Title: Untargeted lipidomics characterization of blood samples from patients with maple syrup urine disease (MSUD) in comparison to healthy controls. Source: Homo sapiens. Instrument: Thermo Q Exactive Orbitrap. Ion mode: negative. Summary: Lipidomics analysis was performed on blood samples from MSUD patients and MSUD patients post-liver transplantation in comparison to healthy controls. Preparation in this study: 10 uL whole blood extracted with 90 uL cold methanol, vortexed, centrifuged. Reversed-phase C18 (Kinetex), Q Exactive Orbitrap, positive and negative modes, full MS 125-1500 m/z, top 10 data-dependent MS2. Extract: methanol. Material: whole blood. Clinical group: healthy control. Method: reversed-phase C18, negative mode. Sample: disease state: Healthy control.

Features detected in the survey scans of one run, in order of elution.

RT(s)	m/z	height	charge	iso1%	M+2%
104	660.168	2.0e4	-	-	-
104	341.270	1.9e4	-	-	-
104	161.935	1.7e4	-	-	-
104	698.818	1.5e4	-	-	-
104	495.293	1.4e4	-	-	-
104	623.669	1.2e4	-	-	-
104	602.162	1.2e4	-	-	-
104	617.176	1.1e4	-	-	-
105	672.189	1.3e5	1	43	-
105	1289.390	1.2e5	1	86	40
105	630.178	8.1e4	-	-	-
105	1247.342	7.9e4	1	79	-
105	481.354	6.7e4	1	32	-
105	672.225	5.2e4	-	-	-
105	568.268	3.9e4	-	-	-
105	939.441	2.8e4	1	68	-
105	533.241	2.6e4	-	-	-
105	654.155	2.2e4	-	-	-
105	650.140	1.5e4	-	-	-
105	239.165	1.3e4	-	-	-
105	147.029	1.2e4	-	-	-
105	269.151	1.1e4	-	-	-
105	1229.332	1.7e5	1	90	40
105	615.170	1.3e5	-	-	-
105	570.172	8.0e4	-	-	-
105	397.227	7.6e4	1	27	-
105	435.312	4.2e4	-	-	-
105	677.192	3.3e4	-	-	-
105	490.222	1.4e4	-	-	-
106	526.315	1.7e5	-	-	-
106	512.235	9.0e4	2	52	-
106	523.310	8.4e4	1	30	-
106	373.275	5.7e4	-	-	-
106	897.431	3.9e4	-	-	-
106	617.279	2.9e4	-	-	-
106	520.180	2.8e4	-	-	-
106	696.166	2.6e4	1	67	-
106	430.318	2.5e4	-	-	-
106	540.249	2.3e4	-	-	-
106	1227.336	2.2e4	1	92	-
